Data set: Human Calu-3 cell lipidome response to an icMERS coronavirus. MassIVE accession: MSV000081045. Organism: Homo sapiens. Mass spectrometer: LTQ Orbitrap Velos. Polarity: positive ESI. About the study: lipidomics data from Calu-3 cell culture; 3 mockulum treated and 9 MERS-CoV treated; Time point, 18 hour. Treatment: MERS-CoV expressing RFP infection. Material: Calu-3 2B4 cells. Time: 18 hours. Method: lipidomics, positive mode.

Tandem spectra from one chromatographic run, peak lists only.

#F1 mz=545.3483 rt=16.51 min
BEGIN PEAKS
183.9908/37
318.2817/19
415.4058/4
460.2665/7
485.2429/27
487.3543/8
489.3146/5
500.5106/4
501.2255/8
513.7296/8
526.3824/55
527.3688/100
528.4883/11
END PEAKS

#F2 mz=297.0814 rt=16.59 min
BEGIN PEAKS
219.1189/11
261.2744/11
279.2629/59
281.1023/100
END PEAKS

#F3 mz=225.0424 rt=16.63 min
BEGIN PEAKS
95.1183/6
105.1089/4
123.0791/8
137.0808/12
146.9856/4
155.0914/5
165.1081/14
179.1763/8
182.8692/9
183.9025/6
189.2032/18
197.1537/9
206.1138/10
207.1057/100
208.1863/32
208.9905/80
211.0208/17
END PEAKS

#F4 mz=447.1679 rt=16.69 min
BEGIN PEAKS
159.0484/4
176.9963/4
215.0972/13
222.9864/13
241.0829/6
258.9781/15
271.2107/18
279.0837/25
335.1323/100
391.1173/95
429.4070/6
END PEAKS

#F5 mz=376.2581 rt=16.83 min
BEGIN PEAKS
209.0734/7
293.1931/43
302.1734/29
316.2414/7
319.1345/21
320.1138/89
357.3156/10
358.2553/51
359.2771/15
376.2624/100
END PEAKS

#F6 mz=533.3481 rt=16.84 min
BEGIN PEAKS
122.0499/12
128.9532/100
148.8408/16
159.9744/15
195.0026/54
236.9612/17
278.1307/14
278.7904/16
309.2920/14
339.2876/23
375.1734/29
376.1752/63
418.2415/15
421.1760/41
432.2368/55
END PEAKS

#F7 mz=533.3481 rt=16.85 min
BEGIN PEAKS
195.0353/24
233.2227/8
237.0680/7
318.2422/9
320.9242/8
339.3047/9
392.3804/9
393.3813/8
413.2216/11
430.7323/10
431.5132/8
432.3676/28
435.4349/8
441.3256/15
448.3329/18
449.2615/22
451.1541/14
457.4982/12
473.4684/17
475.3758/23
477.3647/28
487.4060/29
488.4392/72
491.3045/9
497.3973/12
515.4232/100
516.5624/33
525.1501/28
END PEAKS

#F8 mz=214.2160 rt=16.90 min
BEGIN PEAKS
57.0665/9
71.0542/10
87.9828/49
94.9931/9
100.0024/11
102.0607/28
111.0574/12
112.0071/16
114.0926/13
129.9102/11
138.1817/6
139.0373/6
144.0722/11
154.0247/31
156.1338/17
157.0092/50
158.0103/47
167.1582/8
168.0095/30
169.0404/8
170.0715/16
171.0503/12
172.1096/28
178.1594/39
179.1980/18
180.2039/6
196.0625/88
197.1794/100
END PEAKS

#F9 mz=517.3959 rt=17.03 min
BEGIN PEAKS
362.2838/7
364.3362/23
390.4311/5
431.4310/100
461.4021/26
487.4829/36
499.5601/9
END PEAKS

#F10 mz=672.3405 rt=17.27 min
BEGIN PEAKS
329.3202/4
387.2378/5
459.4679/4
519.4015/4
561.3363/12
587.4558/6
611.5390/5
614.3901/5
617.2781/100
654.5298/17
655.5560/79
END PEAKS

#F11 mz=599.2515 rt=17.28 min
BEGIN PEAKS
181.0262/5
184.0733/10
227.0467/4
283.1092/10
313.1200/50
369.1825/18
487.1277/18
543.1906/100
599.2530/33
END PEAKS

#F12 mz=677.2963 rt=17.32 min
BEGIN PEAKS
409.1747/24
471.1302/6
621.2347/22
677.2974/100
END PEAKS

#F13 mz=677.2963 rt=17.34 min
BEGIN PEAKS
409.2893/9
471.1981/30
621.3441/100
622.3513/24
659.7844/5
END PEAKS

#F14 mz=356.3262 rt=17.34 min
BEGIN PEAKS
123.1180/5
128.9529/5
286.0091/9
296.1962/6
302.7260/4
320.2558/100
328.2624/5
338.3048/9
END PEAKS

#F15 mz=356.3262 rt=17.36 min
BEGIN PEAKS
226.1105/4
227.2021/5
268.1201/5
270.9213/8
272.1759/8
274.2256/5
282.9078/7
288.2029/6
296.1772/46
297.2368/5
298.2019/7
300.2065/34
310.3441/10
311.2686/5
314.3771/14
320.2357/100
321.2883/5
338.3091/75
339.2398/43
340.1783/12
END PEAKS

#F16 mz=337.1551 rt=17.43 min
BEGIN PEAKS
123.0725/5
151.0956/6
165.1403/7
179.0833/5
191.1200/5
215.1758/4
221.1362/5
223.1445/4
225.0655/5
249.2111/4
263.1763/6
265.1752/8
277.1922/7
279.2083/6
281.2157/9
291.2198/12
295.1653/5
301.2856/15
309.2941/5
319.2648/100
320.2558/11
END PEAKS

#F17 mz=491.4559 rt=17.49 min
BEGIN PEAKS
184.0413/18
211.0957/8
212.0872/6
217.1456/9
240.1402/33
252.1340/87
267.1374/6
319.2812/9
347.2847/6
374.9649/5
376.2508/6
378.2684/6
379.2812/50
392.2464/45
407.3468/8
418.7077/6
431.4368/19
433.4142/10
435.2493/100
438.5013/6
446.3944/6
447.3002/7
455.4981/13
456.3890/15
473.3758/97
474.4292/54
482.4070/12
491.4612/38
END PEAKS

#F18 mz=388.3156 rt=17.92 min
BEGIN PEAKS
100.9091/5
105.8774/5
189.9971/6
191.9859/6
205.0899/6
238.9530/6
269.2478/11
388.3186/100
END PEAKS

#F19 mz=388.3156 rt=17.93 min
BEGIN PEAKS
150.0321/6
219.2269/7
262.2632/5
276.1260/4
303.1709/6
304.3166/5
315.2818/9
328.1825/12
330.1891/6
332.2973/15
342.3960/6
343.2939/13
347.2843/5
352.2266/9
353.2909/5
370.3710/62
371.2582/100
372.0217/6
END PEAKS

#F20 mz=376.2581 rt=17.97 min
BEGIN PEAKS
109.0682/6
123.0602/4
134.9785/8
172.0930/5
173.0684/8
187.9230/8
209.1261/12
218.0820/5
221.2792/5
222.1529/5
264.1784/4
278.2391/5
292.2086/6
293.1688/100
295.1016/4
302.1641/53
303.2164/9
316.1908/30
317.3322/8
318.3238/7
319.0935/15
320.1025/47
334.2116/5
341.3000/4
357.3871/14
358.2933/89
359.2767/31
END PEAKS

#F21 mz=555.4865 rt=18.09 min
BEGIN PEAKS
177.1911/5
243.2068/21
261.1928/34
278.2273/100
537.5572/7
538.6266/4
END PEAKS

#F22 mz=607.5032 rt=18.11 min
BEGIN PEAKS
265.2612/8
266.2666/7
277.1514/6
280.2920/10
294.1585/26
296.2603/11
312.2560/8
328.0765/7
330.2385/7
332.3610/7
379.2919/7
380.2191/15
461.3735/8
475.4758/7
487.3636/8
495.3519/22
505.6942/9
523.2590/6
531.4934/7
547.4215/17
548.3303/7
549.4682/13
551.4164/21
563.2443/8
571.5261/15
572.4147/6
589.4710/100
590.4407/75
END PEAKS

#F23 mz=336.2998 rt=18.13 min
BEGIN PEAKS
123.1629/6
127.0852/4
136.1181/6
149.1314/5
152.0760/4
179.1562/5
180.1510/5
194.2335/5
205.1539/4
208.2084/5
209.1676/5
210.2390/11
235.1256/10
238.1982/12
248.1844/7
250.1105/5
252.3105/6
266.2394/8
276.3021/13
280.2014/20
291.3033/6
294.3390/19
300.3047/12
301.3665/13
305.3318/7
316.2618/5
318.3518/100
319.3723/100
END PEAKS

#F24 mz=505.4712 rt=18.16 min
BEGIN PEAKS
243.1947/15
244.1908/6
261.2213/18
262.2356/16
278.2820/57
279.2564/100
363.4321/8
365.3344/31
393.3860/5
422.3330/4
424.2869/5
448.4873/7
450.3627/11
461.4453/6
488.3337/37
489.4448/57
END PEAKS

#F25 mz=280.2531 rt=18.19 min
BEGIN PEAKS
164.0877/7
178.1407/5
244.1894/44
245.1939/10
261.2176/6
262.2137/100
263.2257/25
END PEAKS

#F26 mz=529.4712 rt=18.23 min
BEGIN PEAKS
191.1220/9
192.1058/8
243.1750/6
252.1514/35
261.1133/11
278.1673/20
302.1032/20
337.1961/6
383.2781/6
387.3152/8
388.2726/100
390.6992/8
399.2787/11
400.2284/17
415.2704/10
441.3583/6
455.1725/9
456.2684/10
469.2523/11
471.3756/13
473.2419/13
483.4019/7
485.2337/9
486.2708/6
493.3729/11
494.4284/9
511.3262/51
512.3084/41
END PEAKS

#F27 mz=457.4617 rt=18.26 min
BEGIN PEAKS
228.2628/54
229.2441/100
230.2371/56
END PEAKS

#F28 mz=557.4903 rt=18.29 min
BEGIN PEAKS
330.1799/13
497.5077/4
539.6317/10
540.4990/100
END PEAKS

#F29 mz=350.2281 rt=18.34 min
BEGIN PEAKS
192.0997/35
210.1101/100
350.2306/56
END PEAKS

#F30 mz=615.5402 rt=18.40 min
BEGIN PEAKS
140.0228/5
364.2957/5
460.4598/11
475.4732/12
476.4769/37
502.5090/46
503.4625/100
END PEAKS

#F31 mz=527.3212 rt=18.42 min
BEGIN PEAKS
134.9639/8
149.0122/5
191.0696/100
398.1639/90
454.1602/63
509.4721/15
510.3466/88
END PEAKS

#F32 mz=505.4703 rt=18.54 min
BEGIN PEAKS
177.1366/4
228.2149/9
243.1530/21
261.2569/31
278.2139/100
487.4912/7
488.4219/16
END PEAKS

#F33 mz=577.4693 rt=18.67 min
BEGIN PEAKS
265.1838/8
290.1864/7
322.0952/5
349.2357/6
350.1968/100
351.1776/6
438.5051/16
517.4338/85
518.3817/17
519.3999/20
535.3795/12
547.4371/5
559.4219/35
560.4606/20
END PEAKS

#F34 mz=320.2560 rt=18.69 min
BEGIN PEAKS
123.0900/4
135.0991/6
149.1462/5
150.0710/8
151.1154/10
162.0637/5
179.2166/4
193.2484/4
194.1909/5
204.1887/7
205.2158/7
206.9745/9
246.2131/5
260.2183/8
263.2368/6
264.0621/14
274.3222/10
276.3123/4
284.2918/7
285.2220/7
291.2852/5
293.1099/5
301.2721/9
302.2372/100
303.1938/35
END PEAKS

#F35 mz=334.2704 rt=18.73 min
BEGIN PEAKS
123.0692/6
151.0761/8
156.1365/5
165.2089/9
169.9995/4
182.1891/6
196.2179/7
198.2026/8
210.1717/12
212.1519/9
219.2366/5
222.1980/7
224.1084/7
226.1702/4
233.1944/5
238.1957/11
250.1879/7
252.2715/16
264.2141/12
278.1536/11
292.2517/8
299.3481/32
304.3121/27
306.2865/4
316.2440/35
317.2766/100
END PEAKS

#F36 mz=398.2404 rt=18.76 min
BEGIN PEAKS
219.1103/6
220.1423/7
242.2003/5
255.2048/5
259.3081/9
271.1687/4
276.2747/8
280.2362/5
284.3254/100
285.2844/19
292.2323/5
296.2283/10
307.3109/5
335.3568/7
337.3759/7
338.3249/8
340.3595/29
341.3052/7
352.4121/10
362.4089/14
370.3764/5
379.3847/28
380.3745/64
381.3178/21
END PEAKS

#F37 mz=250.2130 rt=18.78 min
BEGIN PEAKS
83.0682/11
105.1224/8
112.0924/8
123.0835/5
126.9162/10
134.8764/12
138.1569/8
149.1743/14
161.1281/21
166.1718/15
190.1534/14
221.1696/8
232.2039/100
233.1951/12
END PEAKS

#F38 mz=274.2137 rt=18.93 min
BEGIN PEAKS
150.1713/5
161.0909/12
173.1015/7
174.1318/5
175.1192/8
176.1793/6
189.2027/5
190.1367/11
192.1763/9
196.1850/11
197.1920/5
199.0958/5
203.1290/4
204.1156/6
232.1933/4
239.1694/24
256.2743/54
257.1842/100
END PEAKS

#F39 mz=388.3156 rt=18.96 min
BEGIN PEAKS
111.9217/8
120.0798/1
129.9326/3
133.0852/2
184.8909/1
212.9149/2
226.2509/3
233.1580/1
234.2454/2
267.2721/2
275.1975/2
300.2304/7
339.8351/1
340.1681/2
370.2752/3
388.3196/100
END PEAKS

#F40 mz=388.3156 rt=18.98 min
BEGIN PEAKS
122.9436/5
137.0540/5
148.8687/7
199.1512/6
217.0433/10
235.1817/19
248.1691/12
256.1669/5
258.1644/6
267.2623/13
268.3332/5
273.1085/6
275.1901/8
275.9477/5
276.9628/5
300.2742/6
315.2194/5
328.3112/16
331.2498/12
332.2321/25
344.3628/9
346.3435/12
353.3405/9
369.2519/9
370.3271/51
371.3210/100
372.8664/7
374.3168/10
END PEAKS

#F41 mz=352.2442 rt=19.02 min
BEGIN PEAKS
165.0577/11
193.0282/7
194.0438/19
210.0434/6
279.2984/5
280.3288/4
292.1400/4
293.2616/6
299.2778/4
306.2658/11
316.2188/8
317.3553/12
334.2847/92
335.2983/100
END PEAKS

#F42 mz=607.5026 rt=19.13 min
BEGIN PEAKS
135.0339/7
172.0265/7
248.2974/5
265.2795/5
266.1992/7
278.2415/7
294.3104/11
296.2942/6
357.1826/4
465.3624/5
487.2604/15
497.4608/6
522.3652/5
523.4667/9
531.5907/4
547.5888/6
549.5788/10
551.4000/9
571.4366/8
572.6109/10
589.5218/100
590.4863/14
END PEAKS

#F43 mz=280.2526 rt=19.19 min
BEGIN PEAKS
164.0500/7
178.1084/7
223.1521/4
244.1652/42
245.1778/23
261.2513/7
262.1952/100
263.2014/51
END PEAKS

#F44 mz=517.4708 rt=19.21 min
BEGIN PEAKS
205.1013/9
238.1175/48
240.2336/24
253.1599/8
261.1824/17
264.2212/8
278.3399/41
290.2813/13
323.1682/15
325.1450/11
337.3412/9
383.2736/13
389.4465/8
401.4733/8
429.5114/8
431.7047/9
433.1386/11
457.3741/20
459.4286/64
461.3098/9
472.8191/8
473.4305/13
475.3692/15
481.4921/15
482.4914/17
485.4645/10
499.4646/100
500.4274/87
END PEAKS

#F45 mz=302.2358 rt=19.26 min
BEGIN PEAKS
217.1219/17
218.1261/10
280.8840/3
285.2207/8
287.0730/3
302.2401/100
END PEAKS

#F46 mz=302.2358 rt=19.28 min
BEGIN PEAKS
187.1643/6
201.0645/8
217.0852/17
218.0646/20
243.2411/5
257.2409/5
267.1693/24
284.2528/10
285.2043/100
END PEAKS

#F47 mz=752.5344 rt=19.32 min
BEGIN PEAKS
278.2004/7
363.2011/14
419.2456/37
475.2902/100
END PEAKS

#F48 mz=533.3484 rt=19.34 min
BEGIN PEAKS
193.1710/20
278.3070/7
304.2050/11
309.1758/8
313.2508/13
318.3491/8
339.3084/12
360.3694/7
391.3679/7
392.3895/26
413.3062/20
429.3890/8
431.2663/13
451.3206/21
458.7787/12
459.3960/22
471.4912/15
473.3912/46
475.4843/14
477.3781/19
487.1072/45
488.4421/26
489.5470/7
491.1816/12
497.4174/28
515.5414/100
516.4648/27
524.8499/18
END PEAKS

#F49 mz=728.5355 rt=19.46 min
BEGIN PEAKS
363.1873/10
419.2285/36
474.6890/8
475.3397/100
END PEAKS

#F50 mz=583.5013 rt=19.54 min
BEGIN PEAKS
330.2810/14
341.3358/31
451.5074/8
456.9914/7
465.4758/6
495.5249/5
509.5400/12
523.4975/27
525.4263/5
565.4714/100
566.5068/7
END PEAKS

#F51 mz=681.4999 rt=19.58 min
BEGIN PEAKS
194.1660/18
195.1028/19
196.0477/16
292.2913/22
352.3136/42
427.2679/18
428.2921/64
431.2921/20
509.3861/18
519.3546/56
520.3859/22
531.2350/16
539.7722/19
555.4056/30
583.4865/17
607.7714/17
618.5109/24
619.5800/23
621.4888/100
622.5894/26
623.6152/53
625.3737/40
626.4521/18
637.5703/18
645.6344/23
663.5479/100
664.6092/53
666.5967/16
END PEAKS
